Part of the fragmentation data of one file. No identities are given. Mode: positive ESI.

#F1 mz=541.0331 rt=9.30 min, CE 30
m/z (Th)|INTENSITY
121.0285|118
190.9864|176
194.9968|361
213.0074|401
232.9972|525
237.0074|999
251.0084|127
255.0178|449
262.9899|194
265.0023|445
279.0176|135
283.0126|172
286.9902|128
292.9973|424
311.0082|213
346.9902|107
353.0182|182
379.0014|108
384.9906|150
403.0010|178
421.0119|332
439.0229|155

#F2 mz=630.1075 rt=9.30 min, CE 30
m/z (Th)|INTENSITY
68.0479|46
234.0200|47
237.9608|255
253.9763|41
255.9714|593
274.0389|409
275.0466|209
293.0574|157
319.0368|48
321.0187|41
322.0056|866
323.0137|999
337.0168|59
365.0118|66
365.9957|217
367.0035|159
383.0226|185
455.0592|45
457.0753|43
483.0541|77
484.0364|51
501.0647|202

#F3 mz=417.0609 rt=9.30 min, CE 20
m/z (Th)|INTENSITY
236.0232|61
254.0339|66
260.0234|45
264.0181|65
278.0339|227
288.0182|181
290.0338|60
306.0288|706
314.0340|148
316.0135|86
318.0285|61
324.0395|114
334.0237|999
352.0341|108
394.0458|121
412.0557|123

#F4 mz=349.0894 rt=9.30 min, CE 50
m/z (Th)|INTENSITY
56.9644|700
70.9801|177
97.9910|268
115.0063|227
116.0016|464
119.0012|147
133.0169|999
134.0121|253
151.0275|216
159.0325|155
163.0275|163
168.9628|118
177.0431|656
186.9733|126
189.0432|106
196.9577|139
203.0589|138
214.9683|195
218.0486|90
221.0694|106
240.0000|313
258.0106|159

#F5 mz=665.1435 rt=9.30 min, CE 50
m/z (Th)|INTENSITY
56.9643|57
97.9908|94
116.0014|192
134.0119|120
142.0170|192
160.0276|163
188.0378|129
192.0327|189
203.0335|87
206.0484|199
218.0484|165
242.0483|45
259.0750|999
260.0590|148
260.0781|70
277.0856|189

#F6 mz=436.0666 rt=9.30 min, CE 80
m/z (Th)|INTENSITY
56.9648|206
84.9599|153
102.9703|51
104.0495|44
126.9703|50
144.9809|176
162.9914|129
180.9932|46
190.9777|41
200.0020|68
218.0125|483
235.0152|65
236.0231|999
236.9828|149
254.0338|153
254.9934|120

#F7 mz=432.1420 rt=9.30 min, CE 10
m/z (Th)|INTENSITY
184.0521|11
256.1094|5
432.1420|999

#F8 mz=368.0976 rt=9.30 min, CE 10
m/z (Th)|INTENSITY
206.0444|999
207.0480|64
368.0973|393

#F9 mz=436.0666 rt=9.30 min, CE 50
m/z (Th)|INTENSITY
126.9704|47
144.9810|144
162.9915|105
186.0496|84
200.0017|67
218.0126|410
235.9854|48
236.0231|999
236.9827|180
246.0075|204
254.0337|156
254.9936|138
260.0227|44
264.0181|62

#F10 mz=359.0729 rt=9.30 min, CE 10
m/z (Th)|INTENSITY
153.9988|20
206.0810|20
238.0531|129
239.0563|9
240.0688|21
241.0310|24
273.0521|7
275.0477|176
293.0582|77
313.0671|41
313.0855|31
316.0743|8
319.0375|20
337.0478|21
341.1237|8
359.0730|999

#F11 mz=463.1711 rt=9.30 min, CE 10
m/z (Th)|INTENSITY
182.0950|514
183.0984|37
287.1381|182
463.1693|999

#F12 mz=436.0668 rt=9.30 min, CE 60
m/z (Th)|INTENSITY
56.9648|41
84.9597|41
126.9703|66
144.9810|171
162.9915|153
186.0493|122
200.0023|60
218.0126|373
236.0231|999
236.9826|159
246.0078|100
254.0335|174
254.9935|156

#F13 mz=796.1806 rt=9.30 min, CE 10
m/z (Th)|INTENSITY
567.1757|999
568.1793|145
796.1803|296

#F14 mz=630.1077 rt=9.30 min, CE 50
m/z (Th)|INTENSITY
68.0480|190
84.0430|50
191.0016|50
212.9530|240
234.0201|157
237.9608|356
253.9764|45
254.9634|491
255.9715|999
272.9740|120
319.9903|205
322.0059|76
338.0010|102

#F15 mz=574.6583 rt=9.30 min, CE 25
m/z (Th)|INTENSITY
274.0387|54
309.0813|56
310.0529|50
310.0845|56
311.0502|999
320.0555|208
392.0940|48
443.1063|114

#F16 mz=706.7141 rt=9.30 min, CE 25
m/z (Th)|INTENSITY
274.0374|89
287.0979|52
311.0489|999
320.0541|245
392.0928|297
443.1051|354
567.1755|52

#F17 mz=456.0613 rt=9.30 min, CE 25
m/z (Th)|INTENSITY
226.9862|84
234.0198|55
250.9863|110
274.0388|999
275.0450|145
293.0573|223
319.0367|76
354.0416|520
355.0447|63
371.0443|51

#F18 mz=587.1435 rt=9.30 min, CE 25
m/z (Th)|INTENSITY
158.9854|55
251.0481|113
277.0477|213
278.0479|240
279.0430|999
280.0458|93
297.0535|77
323.0329|101

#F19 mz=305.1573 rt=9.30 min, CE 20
m/z (Th)|INTENSITY
305.1574|999

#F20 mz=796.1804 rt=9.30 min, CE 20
m/z (Th)|INTENSITY
259.0746|228
277.0850|62
321.0748|59
344.1274|386
377.1167|62
395.1270|44
452.1120|41
462.1689|56
479.1959|243
523.1858|195
532.0693|206
567.1758|999
568.1789|149

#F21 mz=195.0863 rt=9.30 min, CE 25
m/z (Th)|INTENSITY
110.0708|16
113.9630|17
120.0436|10
121.0277|27
125.0588|12
138.0652|212
153.0535|42
177.0531|11
195.0862|999

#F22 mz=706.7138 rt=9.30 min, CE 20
m/z (Th)|INTENSITY
130.0470|62
265.1161|169
274.0384|149
287.0986|150
311.0493|690
320.0544|193
340.0640|66
391.0917|125
392.0933|965
421.1077|184
442.1069|66
443.1054|999
567.1743|152

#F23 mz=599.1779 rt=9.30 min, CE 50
m/z (Th)|INTENSITY
84.0434|93
91.0533|134
130.0491|104
152.0309|125
185.0765|194
204.0082|444
206.0238|184
224.0220|947
239.9996|119
242.0325|999
243.0339|101
247.0506|143
248.0345|459
250.0377|359
258.0102|83
261.1082|97
266.0323|119
284.0432|92
291.0642|142
293.0558|128
309.0746|182
335.0669|131

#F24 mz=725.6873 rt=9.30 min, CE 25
m/z (Th)|INTENSITY
274.0371|57
453.0733|54
462.0785|999
463.0808|82
471.0838|641
472.0862|49
564.6161|93
565.1179|44
594.1348|331
594.6364|177
595.1371|50

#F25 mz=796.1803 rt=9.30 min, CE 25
m/z (Th)|INTENSITY
259.0746|999
260.0780|58
277.0851|240
303.0643|51
321.0749|129
327.1011|48
344.1274|677
345.1312|57
377.1166|90
395.1272|75
462.1685|51
479.1960|169
523.1860|85
532.0693|78
567.1758|186

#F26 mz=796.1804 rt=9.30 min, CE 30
m/z (Th)|INTENSITY
259.0747|999
260.0780|61
277.0854|240
321.0752|57
344.1276|217

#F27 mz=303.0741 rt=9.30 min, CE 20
m/z (Th)|INTENSITY
91.0530|76
116.0007|68
144.0799|66
159.0908|255
206.0482|237
218.0255|76
224.0588|82
243.0680|180
244.0438|125
245.0382|103
259.0750|782
260.0588|189
262.0157|65
272.0648|252
277.0857|717
280.0620|113
281.0698|999
285.0543|154
285.1231|369
286.1271|85
290.0755|185
294.0598|923

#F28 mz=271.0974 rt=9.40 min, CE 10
m/z (Th)|INTENSITY
83.0216|14
86.0963|30
132.0113|13
207.0993|267
208.1068|35
225.1227|14
227.0353|17
227.0702|85
228.9132|24
229.0380|31
230.0121|23
235.1326|13
245.0807|32
248.0092|26
248.0229|43
248.9007|11
271.0969|999

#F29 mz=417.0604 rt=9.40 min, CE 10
m/z (Th)|INTENSITY
178.2244|82
241.1066|45
306.0281|53
316.0126|146
334.0232|306
376.0340|224
393.9940|59
394.0443|999
412.0551|397
417.0634|64

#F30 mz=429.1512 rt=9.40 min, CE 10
m/z (Th)|INTENSITY
133.0652|43
193.0863|999
252.9916|69
253.0704|41
253.1419|96
349.0146|43
351.1079|48
369.1200|102
381.9255|40
388.0198|70
406.0307|49
411.1125|40
411.1667|62

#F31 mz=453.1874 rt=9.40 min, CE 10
m/z (Th)|INTENSITY
277.1551|999
453.1894|195

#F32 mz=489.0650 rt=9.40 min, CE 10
m/z (Th)|INTENSITY
62.0699|29
101.0634|34
117.0436|41
126.0718|21
132.1739|32
169.9692|38
178.2274|82
183.9354|37
189.1729|27
197.1290|43
301.0490|110
303.7773|39
319.0600|370
359.7667|42
399.0162|50
413.1847|40
464.8010|37
489.0638|999

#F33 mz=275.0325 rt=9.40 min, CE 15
m/z (Th)|INTENSITY
142.9875|31
159.9900|22
160.9982|58
196.1119|67
197.1157|71
205.9621|26
219.0424|45
227.1020|23
232.0136|53
232.9279|37
233.8880|26
233.9844|36
234.0069|25
234.0199|25
247.0376|322
251.8987|56
251.9958|25
257.0590|26
257.1035|23
257.2259|21
269.9092|43
275.0324|999

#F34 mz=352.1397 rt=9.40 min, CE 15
m/z (Th)|INTENSITY
114.0663|39
141.0906|15
159.1008|13
159.1125|10
166.0858|21
176.0696|17
178.2255|31
182.1177|135
187.1077|74
206.0443|32
249.0344|47
253.1185|47
254.0595|12
255.0620|23
272.0517|9
282.9489|10
292.0340|14
308.9370|8
328.9554|12
329.3231|20
334.1367|9
352.1385|999

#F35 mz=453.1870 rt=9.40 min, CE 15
m/z (Th)|INTENSITY
272.9962|44
277.0690|90
277.1552|999
372.9810|44
390.9887|67
407.0629|47
408.9971|51

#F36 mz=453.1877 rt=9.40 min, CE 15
m/z (Th)|INTENSITY
277.0692|73
277.1552|999

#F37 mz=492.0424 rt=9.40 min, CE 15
m/z (Th)|INTENSITY
61.0397|64
287.0014|773
305.0120|999
323.0224|250
353.9999|62
371.0262|55
395.0592|198
413.0676|44
450.0187|44
450.0713|55
451.0198|49
469.0295|68

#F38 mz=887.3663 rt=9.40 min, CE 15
m/z (Th)|INTENSITY
91.9965|62
145.9146|68
178.2278|138
224.2442|58
232.9854|262
258.1855|817
274.0916|198
278.2906|74
327.0181|42
327.9175|60
387.3325|52
434.2173|307
512.2645|58
596.2697|999
602.9081|62
780.0900|64

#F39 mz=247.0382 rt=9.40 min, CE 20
m/z (Th)|INTENSITY
91.0543|41
116.9719|53
129.0659|40
131.0002|52
136.0758|47
139.9881|60
155.0004|144
178.0169|118
182.9955|558
185.0111|71
201.0058|83
206.0114|999
223.9760|57
224.0219|270
241.9865|49

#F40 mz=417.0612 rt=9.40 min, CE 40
m/z (Th)|INTENSITY
144.9810|84
162.9916|73
200.0023|58
218.0127|387
227.9971|65
236.0233|999
246.0077|324
254.0338|157
260.0233|151
264.0182|112
278.0340|75
288.0183|127
306.0289|111

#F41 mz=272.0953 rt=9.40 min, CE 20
m/z (Th)|INTENSITY
62.0601|52
113.9094|26
132.9957|25
152.0321|36
155.9743|37
174.9691|51
187.0063|107
192.9107|40
194.0964|32
202.8950|33
220.9063|68
226.0150|30
228.0202|32
230.8900|43
230.9983|71
248.8832|32
248.9004|139
248.9715|26
249.0076|72
266.9113|40
267.0194|101
272.0930|999

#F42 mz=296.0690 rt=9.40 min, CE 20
m/z (Th)|INTENSITY
102.1091|42
126.0221|53
148.8109|48
208.0145|171
210.0716|40
230.0466|56
250.1109|166
252.0409|286
254.9962|94
255.0159|85
255.0539|77
272.8672|44
272.8820|48
273.0067|152
278.0585|44
296.0676|999

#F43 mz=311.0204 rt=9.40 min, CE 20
m/z (Th)|INTENSITY
180.0271|55
198.0378|66
231.0632|999

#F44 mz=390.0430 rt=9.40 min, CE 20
m/z (Th)|INTENSITY
160.0267|101
197.0797|53
219.9730|50
237.9837|274
240.0170|64
255.9943|515
259.0747|121
274.0049|103
277.0853|85
282.0102|132
303.9794|147
305.0262|250
321.0754|102
321.9899|249
323.0369|999
324.0403|76
326.9954|230
341.0475|159
345.0068|150
349.0163|251
367.0269|908
368.0300|73

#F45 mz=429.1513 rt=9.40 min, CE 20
m/z (Th)|INTENSITY
61.0397|81
133.0652|105
193.0863|999
241.0760|41
252.9915|49
253.0707|41
253.1419|215
259.0855|40
388.0177|57
411.1639|45

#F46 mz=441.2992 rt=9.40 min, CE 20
m/z (Th)|INTENSITY
64.0687|11
81.0335|32
85.8970|21
107.0020|20
221.0150|21
229.0382|45
253.0381|43
265.1049|66
265.1193|35
265.1404|38
266.1757|41
268.8083|22
283.0847|26
287.2528|17
302.8699|21
309.9989|24
364.0527|40
382.0636|63
402.9422|20
418.0887|21
441.2977|999

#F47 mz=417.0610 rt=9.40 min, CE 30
m/z (Th)|INTENSITY
200.0022|79
218.0126|358
227.9970|107
236.0232|905
246.0076|488
254.0337|139
260.0232|563
264.0182|170
272.0231|63
278.0338|285
288.0182|999
296.0233|145
300.0183|62
306.0288|824
314.0342|106
316.0131|146
318.0287|49
334.0236|188

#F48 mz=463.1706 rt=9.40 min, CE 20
m/z (Th)|INTENSITY
65.9418|16
114.0663|17
195.8951|16
206.8192|16
234.0039|17
252.2855|16
269.0487|17
269.1284|386
275.0691|19
284.9420|16
287.0880|28
287.1395|69
373.7578|16
428.8651|16
439.8443|28
463.1709|999

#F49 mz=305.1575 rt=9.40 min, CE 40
m/z (Th)|INTENSITY
84.0808|7
85.0285|12
131.0493|7
137.0599|11
199.0279|23
200.1184|6
217.0384|8
220.9925|7
235.0081|6
241.1087|7
261.0817|12
265.0061|8
265.9902|13
279.0923|17
305.1574|999

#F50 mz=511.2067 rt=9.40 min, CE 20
m/z (Th)|INTENSITY
166.0864|62
217.0820|64
245.0774|301
267.1345|999
300.1198|52
318.1299|56
328.1142|90
346.1253|439
493.1944|200
511.2029|94

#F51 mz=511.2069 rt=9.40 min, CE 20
m/z (Th)|INTENSITY
166.0867|66
217.0828|84
232.9866|90
245.0775|358
267.1346|999
300.1202|65
308.7912|49
328.1147|68
329.3482|48
346.1255|385
404.4058|45
493.1935|203
497.1001|53
511.2079|82

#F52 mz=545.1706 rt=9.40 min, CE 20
m/z (Th)|INTENSITY
160.0426|81
162.0552|45
178.2260|105
232.9855|53
323.1060|999
367.0953|59
510.1314|205

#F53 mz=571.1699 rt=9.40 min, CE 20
m/z (Th)|INTENSITY
351.1479|137
383.1010|98
395.1379|999
399.0977|54
417.1073|329
571.1690|183

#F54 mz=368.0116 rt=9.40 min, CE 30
m/z (Th)|INTENSITY
185.0124|47
192.1020|78
206.0113|69
247.0280|195
265.0386|999
283.0492|713
283.0966|75
301.1073|91
326.9847|45
344.9955|340
363.0061|131

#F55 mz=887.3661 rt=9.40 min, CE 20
m/z (Th)|INTENSITY
147.8798|44
232.9854|188
233.9878|63
258.1854|823
274.0922|173
292.1026|86
434.2177|240
596.2704|999
741.7381|47
851.9710|44

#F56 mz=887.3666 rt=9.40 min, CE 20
m/z (Th)|INTENSITY
232.9854|160
258.1853|841
274.0921|191
292.1023|97
434.2172|254
596.2702|999

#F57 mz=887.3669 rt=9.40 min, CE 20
m/z (Th)|INTENSITY
54.9831|65
77.0771|55
139.0752|56
170.8122|63
232.9859|113
258.1859|820
263.3117|57
274.0925|187
283.7363|51
434.2188|271
455.8172|49
515.2024|64
575.4343|62
584.2389|60
596.2714|999
600.8675|60
623.4442|53
640.1880|51
687.5339|59
754.8381|62
785.8564|61
785.9481|59

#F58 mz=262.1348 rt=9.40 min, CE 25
m/z (Th)|INTENSITY
60.0447|7
198.1325|7
238.9924|12
257.0039|20
262.1349|999

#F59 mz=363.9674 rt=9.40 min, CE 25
m/z (Th)|INTENSITY
120.0811|42
171.9445|73
188.0712|93
222.0087|86
238.0044|77
256.0149|137
265.9993|65
284.0097|999
302.0207|427
321.9890|76
363.9668|140

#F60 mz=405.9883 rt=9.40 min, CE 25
m/z (Th)|INTENSITY
162.0550|120
222.0092|41
230.0811|114
230.1179|100
236.0227|44
265.9990|173
283.0260|579
284.0095|485
301.0359|218
302.0202|133
326.0316|999
344.0418|304
363.9669|46

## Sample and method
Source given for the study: Homo sapiens
Data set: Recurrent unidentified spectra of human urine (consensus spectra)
